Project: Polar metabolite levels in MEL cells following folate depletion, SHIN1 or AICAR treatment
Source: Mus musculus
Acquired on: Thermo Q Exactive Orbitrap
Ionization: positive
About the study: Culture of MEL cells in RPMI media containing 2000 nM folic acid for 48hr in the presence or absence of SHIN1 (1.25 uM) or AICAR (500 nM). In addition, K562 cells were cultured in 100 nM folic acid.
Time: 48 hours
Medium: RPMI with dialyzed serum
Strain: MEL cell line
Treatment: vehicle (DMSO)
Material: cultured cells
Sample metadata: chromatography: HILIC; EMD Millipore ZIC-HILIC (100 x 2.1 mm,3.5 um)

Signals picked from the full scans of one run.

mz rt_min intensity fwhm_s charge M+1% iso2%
148.061 5.13 3.1e7 63 1 6 1
318.082 5.16 2.2e6 28 - - -
173.092 5.18 4.4e7 7 - - -
120.066 5.20 1.1e7 32 - - -
183.077 5.20 2.4e6 16 1 9 -
282.119 5.23 5.6e6 23 1 11 -
132.102 5.23 2.2e6 7 - - -
130.159 5.23 1.9e6 22 1 10 -
139.119 5.28 5.1e6 6 - - -
202.071 5.30 2.0e6 20 1 8 -
112.059 5.35 8.7e6 7 - - -
247.093 5.35 8.2e6 23 1 9 -
86.097 5.37 3.8e6 10 - - -
83.061 5.40 4.2e6 9 - - -
173.092 5.42 2.2e8 17 1 8 1
155.082 5.42 5.3e6 17 - - -
111.056 5.47 2.3e8 16 1 6 -
129.066 5.47 1.7e8 16 - - -
83.061 5.47 4.8e6 9 1 5 -
112.053 5.47 2.0e6 16 - - -
130.069 5.52 8.4e6 16 1 2 -
159.077 5.61 6.8e6 16 1 7 5
308.098 5.61 5.8e6 23 1 12 3
184.072 5.61 4.2e6 14 1 9 -
206.054 5.61 3.9e6 14 1 9 -
118.066 5.61 2.9e6 43 - - -
166.061 5.61 2.2e6 14 - - -
192.087 5.68 5.1e6 19 1 8 -
171.124 5.73 2.9e6 17 1 8 -
162.076 5.76 1.9e7 9 - - -
204.123 5.83 2.3e6 19 1 11 -
162.076 5.85 2.5e7 19 1 7 1
120.066 5.85 5.0e6 22 - - -
130.050 5.85 3.2e6 29 1 6 -
186.076 5.85 2.3e6 20 1 9 -
86.097 5.90 1.4e7 13 - - -
173.056 5.90 7.6e6 33 1 6 -
195.038 5.90 2.0e6 17 - - -
92.110 5.97 7.1e6 20 - - -
304.151 5.97 3.1e6 20 1 12 -
132.102 6.00 4.4e7 20 1 6 1
139.119 6.00 4.1e7 13 - - -
231.098 6.00 1.3e7 25 1 9 -
86.097 6.02 1.4e7 14 1 6 -
139.119 6.07 3.7e7 9 1 0 -
259.093 6.07 2.6e6 40 1 14 -
118.086 6.09 2.3e7 17 1 5 1
217.082 6.09 2.0e6 24 1 11 -
102.055 6.12 1.1e7 7 - - -
307.114 6.12 3.9e6 27 1 14 2
171.077 6.12 3.4e6 52 1 8 -
192.051 6.19 3.0e6 27 - - -
277.103 6.19 2.9e6 20 1 12 -
292.114 6.24 2.7e6 12 1 11 4
142.098 6.24 2.3e6 9 - - -
138.076 6.24 2.1e6 12 - - -
113.071 6.26 7.6e6 6 - - -
120.066 6.29 2.6e7 36 1 5 -
125.071 6.29 3.7e6 10 - - -
201.135 6.31 2.5e6 17 1 9 -
150.059 6.31 1.9e6 23 - - -
156.072 6.33 6.2e6 24 - - -
142.098 6.36 3.9e6 7 1 7 -
125.071 6.36 3.6e6 7 1 7 -
203.103 6.38 2.4e8 16 1 9 -
185.092 6.38 4.4e6 40 - - -
142.098 6.43 3.6e6 12 - - -
341.156 6.50 2.2e6 17 1 14 -
222.098 6.53 5.8e6 20 1 9 -
204.087 6.55 5.3e6 22 - - -
244.079 6.55 3.1e6 23 1 10 -
186.076 6.55 2.5e6 20 1 10 -
221.113 6.60 2.2e6 29 - - -
143.082 6.60 2.1e6 42 1 7 -
159.077 6.62 3.6e7 16 1 6 1
141.066 6.62 2.6e7 16 1 6 1
113.071 6.62 4.2e6 13 1 5 -
214.083 6.62 2.5e6 15 1 9 -
230.103 6.62 2.2e6 23 - - -
236.064 6.65 2.3e6 16 1 8 -
171.077 6.82 2.9e6 40 - - -
212.095 6.84 1.9e7 104 - - -
146.045 6.87 3.3e6 15 1 6 -
173.056 6.99 4.9e6 14 1 7 -
202.119 6.99 4.3e6 27 1 9 -
195.038 6.99 3.6e6 14 1 7 -
113.071 7.01 5.9e6 8 1 5 -
307.114 7.01 5.1e6 21 1 11 2
146.165 7.17 4.3e6 29 1 8 -
170.129 7.21 5.5e6 9 1 8 -
165.051 7.21 2.3e6 24 1 11 13
130.050 7.24 6.9e6 11 1 5 -
201.040 7.24 3.2e6 14 1 11 -
205.119 7.24 2.5e6 11 - - -
124.100 7.28 2.1e7 14 - - -
271.093 7.28 1.8e7 7 1 12 1
231.098 7.28 4.7e6 11 1 9 -
204.051 7.28 4.6e6 9 - - -
77.091 7.28 4.2e6 14 - - -
211.022 7.28 3.9e6 9 - - -
228.098 7.28 3.1e6 11 - - -
143.034 7.28 2.5e6 7 - - -
190.108 7.28 2.4e6 11 - - -
201.087 7.28 2.4e6 11 - - -
186.040 7.28 2.0e6 11 - - -
189.040 7.32 2.9e7 11 1 8 1
157.061 7.32 6.7e6 9 - - -
195.062 7.32 2.2e6 14 - - -
134.061 7.36 3.4e6 9 - - -
116.074 7.36 3.3e6 18 - - -
306.082 7.36 2.9e6 9 1 11 -
143.045 7.36 2.4e6 14 - - -
116.071 7.40 5.9e8 18 1 0 -
122.084 7.40 1.0e8 14 - - -
117.074 7.40 3.5e7 18 1 3 1
70.065 7.40 1.1e7 18 1 7 -
121.081 7.40 3.4e6 16 - - -
75.076 7.40 3.1e6 16 - - -
122.082 7.43 1.1e7 9 - - -
292.114 7.43 5.3e6 9 1 8 3
116.075 7.43 3.7e6 18 - - -
241.155 7.43 2.0e6 18 - - -
177.051 7.47 6.8e6 14 1 8 -
145.025 7.47 3.2e6 14 1 4 -
194.103 7.47 2.1e6 14 - - -
247.093 7.55 5.2e7 16 1 10 1
261.108 7.55 1.6e7 13 1 10 1
378.141 7.55 2.1e6 9 1 17 -
263.076 7.59 5.1e6 17 1 10 2
176.056 7.59 3.1e6 16 1 7 -
192.109 7.62 4.0e7 14 - - -
182.082 7.62 2.0e7 14 1 10 -
174.085 7.62 7.3e6 14 - - -
145.100 7.62 6.3e6 14 - - -
165.055 7.62 4.4e6 14 1 8 -
191.106 7.62 2.5e6 14 - - -
130.068 7.62 1.9e6 14 - - -
89.035 7.70 3.6e6 7 - - -
238.073 7.70 1.9e6 14 - - -
354.104 7.74 2.7e7 18 1 13 3
189.087 7.74 2.2e7 16 1 8 1
206.103 7.74 1.6e7 11 1 8 -
217.082 7.74 9.0e6 11 1 9 -
225.072 7.74 4.4e6 16 1 7 -
190.035 7.74 3.4e6 16 1 7 -
171.077 7.74 3.0e6 14 1 7 -
208.046 7.74 2.2e6 18 1 7 -
230.027 7.78 3.8e6 16 1 6 -
257.077 7.80 4.2e6 13 1 12 -
376.086 7.81 4.4e6 33 1 12 3
252.072 7.81 2.4e6 11 1 13 8
104.071 7.81 2.1e6 27 - - -
257.027 7.83 3.2e6 11 1 10 -
162.113 7.89 7.7e6 14 1 8 -
154.057 7.89 2.6e6 16 - - -
349.088 7.91 2.4e6 23 - - -
89.035 7.93 8.8e7 9 1 2 -
177.062 7.93 1.6e7 14 1 5 -
146.165 7.93 2.0e6 16 1 8 -
118.086 7.97 4.3e6 102 - - -
89.035 8.01 7.2e7 18 - - -
274.104 8.01 4.0e6 17 1 9 2
207.062 8.01 2.6e6 21 - - -
249.108 8.12 2.7e6 16 1 9 -
261.108 8.14 5.9e7 14 1 10 1
173.092 8.16 3.9e6 16 1 9 -
166.054 8.20 5.3e7 14 1 5 5
198.089 8.20 8.8e6 14 1 5 -
149.027 8.20 4.4e6 16 1 5 5
172.067 8.23 1.9e8 16 - - -
154.044 8.23 1.5e7 16 - - -
171.064 8.23 9.1e6 16 - - -
174.063 8.23 8.4e6 16 - - -
173.056 8.27 6.3e6 30 1 7 -
203.067 8.31 6.5e7 14 1 8 1
212.095 8.31 4.1e7 52 1 8 4
185.056 8.31 1.6e7 11 1 7 -
167.045 8.31 4.5e6 11 - - -
137.035 8.31 3.9e6 11 1 8 -
306.130 8.31 2.7e6 13 1 12 -
155.045 8.31 2.2e6 27 1 12 -
279.119 8.31 2.2e6 11 1 13 -
296.098 8.33 2.1e6 16 - - -
180.087 8.35 4.2e6 14 1 6 -
234.077 8.35 2.3e6 34 - - -
178.071 8.38 4.8e7 11 1 6 1
247.058 8.38 2.3e7 11 1 6 1
160.061 8.38 3.1e6 11 - - -
204.087 8.38 2.5e6 14 1 9 -
332.065 8.38 2.2e6 11 1 12 -
314.054 8.40 1.0e7 10 1 8 3
344.091 8.40 3.9e6 11 1 15 4
269.040 8.40 2.1e6 9 1 7 -
298.094 8.42 2.2e7 16 1 9 -
159.027 8.42 2.2e7 14 1 4 1
154.071 8.42 3.7e6 11 - - -
320.098 8.42 3.2e6 18 1 9 5
319.009 8.42 2.6e6 11 1 10 1
295.051 8.42 2.5e6 15 1 14 12
297.098 8.44 5.8e6 15 - - -
254.051 8.46 4.6e6 8 1 7 -
254.070 8.46 4.2e6 11 1 10 5
305.098 8.46 2.4e6 14 1 12 -
104.107 8.46 2.3e6 23 1 8 -
333.093 8.50 6.4e6 10 1 12 2
235.093 8.50 2.2e6 14 1 8 -
303.050 8.52 5.7e6 17 1 9 1
166.071 8.54 6.1e6 30 1 7 -
247.140 8.54 4.4e6 14 1 10 -
171.113 8.54 4.1e6 199 1 9 -
148.061 8.54 3.6e6 30 1 7 -
104.071 8.54 3.3e6 52 - - -
174.040 8.54 1.9e6 30 - - -
331.078 8.55 6.1e6 11 1 14 -
233.077 8.57 4.0e6 14 - - -
147.029 8.57 4.0e6 11 1 6 -
239.139 8.57 2.3e6 73 1 12 -
277.103 8.57 2.2e6 11 1 11 -
219.098 8.61 5.0e7 14 1 8 1
221.113 8.61 3.0e6 14 1 11 -
102.055 8.65 3.3e6 14 - - -
120.066 8.69 2.1e7 14 1 4 -
125.076 8.69 1.5e7 11 - - -
276.192 8.71 2.7e6 10 1 12 -
156.077 8.76 1.9e7 14 1 7 -
165.088 8.76 1.1e7 23 - - -
185.056 8.80 3.8e6 16 - - -
225.048 8.80 3.8e6 11 - - -
203.067 8.84 3.3e7 16 1 8 -
90.055 8.88 2.7e7 9 - - -
280.092 8.88 1.4e7 19 - - -
258.099 8.88 7.9e6 16 - - -
258.125 8.88 7.5e6 16 1 2 -
336.088 8.88 4.0e6 23 - - -
132.077 8.88 3.9e6 14 - - -
258.092 8.88 2.7e6 17 - - -
402.133 8.88 2.3e6 17 1 18 -
441.163 8.90 4.6e7 14 1 22 3
361.088 8.90 2.8e6 16 - - -
132.066 8.91 1.5e8 16 1 5 1
129.066 8.91 8.1e6 9 - - -
104.107 8.91 7.8e6 18 - - -
86.060 8.91 6.5e6 16 1 4 -
258.122 8.91 5.0e6 14 1 7 -
258.129 8.91 4.0e6 12 - - -
259.108 8.91 3.5e6 18 - - -
125.000 8.91 3.3e6 16 - - -
296.066 8.91 2.3e6 18 - - -
258.088 8.91 2.0e6 12 - - -
515.214 8.93 2.0e7 9 1 18 4
262.103 8.93 4.7e6 11 2 20 -
258.110 8.95 1.3e9 16 1 9 1
362.084 8.95 1.2e7 16 1 9 2
284.107 8.95 7.5e6 14 1 7 -
184.074 8.95 3.4e6 20 - - -
114.055 8.95 3.3e6 18 - - -
90.055 8.99 3.8e7 11 1 4 -
94.062 8.99 2.6e6 14 - - -
129.066 9.07 1.7e7 9 1 6 -
177.051 9.07 4.8e6 9 1 7 -
217.130 9.07 4.6e6 14 1 10 -
154.057 9.10 7.2e6 11 - - -
187.035 9.14 5.3e6 11 1 6 -
120.066 9.18 2.6e6 16 1 5 -
146.093 9.22 7.7e6 14 1 3 -
348.071 9.22 6.4e6 10 1 12 3
170.058 9.22 5.2e6 14 1 4 -
147.077 9.26 2.6e8 16 1 6 1
130.050 9.26 2.0e8 16 1 5 1
169.059 9.26 3.9e6 11 - - -
101.071 9.26 2.5e6 16 1 5 -
332.562 9.29 2.1e7 11 2 26 -
84.045 9.29 8.2e6 16 1 4 -
148.074 9.29 2.3e6 16 - - -
252.144 9.29 2.2e6 50 - - -
542.070 9.31 2.2e6 13 1 17 4
664.117 9.33 3.2e7 14 1 25 7
123.055 9.33 8.9e6 16 1 8 -
249.108 9.33 7.5e6 18 1 10 1
243.098 9.37 1.2e7 18 1 12 -
133.061 9.41 7.2e7 14 1 5 1
155.043 9.41 9.5e6 11 1 4 -
116.034 9.41 6.3e6 11 1 5 -
87.055 9.41 5.8e6 11 1 2 -
177.040 9.41 4.8e6 11 1 6 -
233.077 9.45 4.0e6 16 1 6 -
268.103 9.45 2.4e6 10 1 10 1
90.055 9.48 8.8e6 11 1 3 -
136.061 9.48 7.9e6 11 1 4 -
446.187 9.48 4.7e6 14 1 16 4
277.103 9.52 5.8e6 10 1 10 2
162.076 9.52 4.2e6 16 1 8 -
132.066 9.52 3.6e6 23 - - -
190.071 9.52 2.5e6 11 - - -
148.061 9.56 7.9e6 7 - - -
104.071 9.56 5.1e6 14 1 5 -
166.071 9.56 3.6e6 18 1 5 -
120.066 9.60 2.7e6 14 - - -
118.086 9.64 3.6e6 41 - - -
106.050 9.64 2.8e6 14 - - -
110.057 9.64 1.9e6 16 - - -
308.091 9.67 7.8e6 14 1 10 4
76.039 9.67 4.3e6 11 - - -
252.108 9.67 2.9e6 10 1 12 -
175.072 9.67 2.6e6 11 - - -
298.097 9.67 2.5e6 10 1 12 -
399.145 9.71 5.3e7 9 1 16 4
216.063 9.71 6.9e6 11 1 6 -
170.043 9.79 3.2e6 14 - - -
148.054 9.79 2.5e6 11 - - -
148.061 9.83 4.1e8 16 1 6 1
130.050 9.83 1.0e8 14 1 5 1
84.045 9.83 1.4e7 14 1 4 -
154.075 9.83 7.9e6 16 - - -
184.062 9.83 2.1e6 18 - - -
184.074 9.86 8.0e8 18 1 6 1
102.055 9.86 9.9e6 7 1 6 -
206.056 9.86 7.2e6 18 1 7 -
125.000 9.86 2.7e6 18 - - -
185.071 9.86 2.5e6 18 - - -
367.140 9.90 3.2e7 9 1 10 2
184.067 9.90 4.9e6 16 - - -
427.107 9.94 2.1e6 11 - - -
262.051 9.96 2.7e7 23 1 4 4
134.045 10.02 7.2e6 9 1 5 -
120.066 10.02 3.8e6 7 - - -
139.055 10.02 2.4e6 11 - - -
146.165 10.06 5.3e6 37 1 8 -
120.066 10.09 5.7e6 14 - - -
188.053 10.09 3.0e6 14 1 10 -
365.106 10.09 2.9e6 13 1 11 -
175.072 10.09 2.0e6 14 - - -
428.037 10.17 7.9e6 13 1 11 2
339.070 10.17 6.9e6 10 1 8 2
250.092 10.17 4.0e6 10 1 10 -
166.071 10.21 1.9e8 23 1 6 1
608.090 10.25 1.3e7 16 1 20 5
245.113 10.25 9.0e6 14 1 10 -
261.570 10.25 5.7e6 13 2 24 -
522.133 10.25 3.5e6 13 1 22 8
508.188 10.25 2.1e6 17 1 20 4
204.087 10.28 5.1e6 14 1 10 -
231.098 10.44 1.1e7 14 1 10 -
293.098 10.44 3.5e6 13 - - -
191.067 10.44 2.2e6 16 - - -
249.046 10.48 3.0e6 14 - - -
118.086 10.59 3.5e6 221 1 5 -
296.098 10.63 2.6e6 9 1 11 -
314.108 10.67 5.3e6 10 1 12 2
230.066 10.67 3.6e6 14 1 11 -
148.061 10.75 6.0e6 27 - - -
335.074 10.76 2.1e6 10 1 11 -
308.091 10.78 4.1e6 48 - - -
196.046 10.78 2.4e6 21 1 5 -
201.001 10.82 2.5e6 16 1 5 -
239.139 10.82 2.3e6 154 - - -
322.071 10.86 2.9e6 9 1 11 3
203.053 10.86 2.7e6 11 - - -
413.105 10.86 2.0e6 13 1 14 4
273.037 10.94 2.2e6 16 1 8 -
246.061 10.97 4.7e6 14 1 9 -
261.072 10.97 4.5e6 10 1 10 2
231.011 11.01 2.8e7 46 1 7 -
442.064 11.01 2.2e6 39 - - -
226.056 11.05 9.5e7 25 1 7 1
287.064 11.05 2.3e6 13 - - -
508.004 11.13 6.0e7 14 1 11 3
737.995 11.13 8.9e6 14 1 32 20
314.108 11.13 7.4e6 13 1 11 3
571.000 11.13 4.1e6 16 1 26 15
393.078 11.13 3.3e6 16 - - -
529.972 11.15 1.0e7 14 1 24 16
136.062 11.16 1.3e7 23 1 6 -
405.010 11.16 3.2e6 15 1 13 4
584.090 11.16 2.2e6 16 1 19 -
366.097 11.24 1.0e7 10 1 13 4
291.130 11.24 7.1e6 11 1 10 1
340.088 11.24 3.0e6 14 1 12 2
177.051 11.28 4.4e6 14 1 5 -
203.151 11.28 2.9e6 18 1 10 -
104.071 11.28 2.3e6 105 - - -
375.115 11.39 1.7e7 13 1 15 3
427.096 11.41 1.1e7 11 1 14 8
318.082 11.41 3.9e6 16 1 14 -
246.985 11.51 3.4e6 46 1 8 8
242.642 11.51 3.2e6 16 2 23 -
290.099 11.68 2.2e6 17 1 11 4
340.081 11.72 1.2e7 12 1 10 4
464.098 11.89 2.6e6 22 1 19 4
613.160 11.93 5.0e7 14 1 24 9
619.167 11.93 6.8e6 14 1 21 9
307.083 11.95 8.5e7 13 2 25 -
310.087 11.95 1.2e7 13 - - -
308.082 11.95 6.7e6 13 2 33 -
635.143 11.97 2.6e6 14 1 25 11
310.589 11.97 2.2e6 13 - - -
189.160 12.12 3.9e6 18 1 9 -
338.066 12.16 2.4e6 10 1 9 5
484.977 12.18 7.7e6 13 1 10 3
502.003 12.18 6.7e6 12 1 10 3
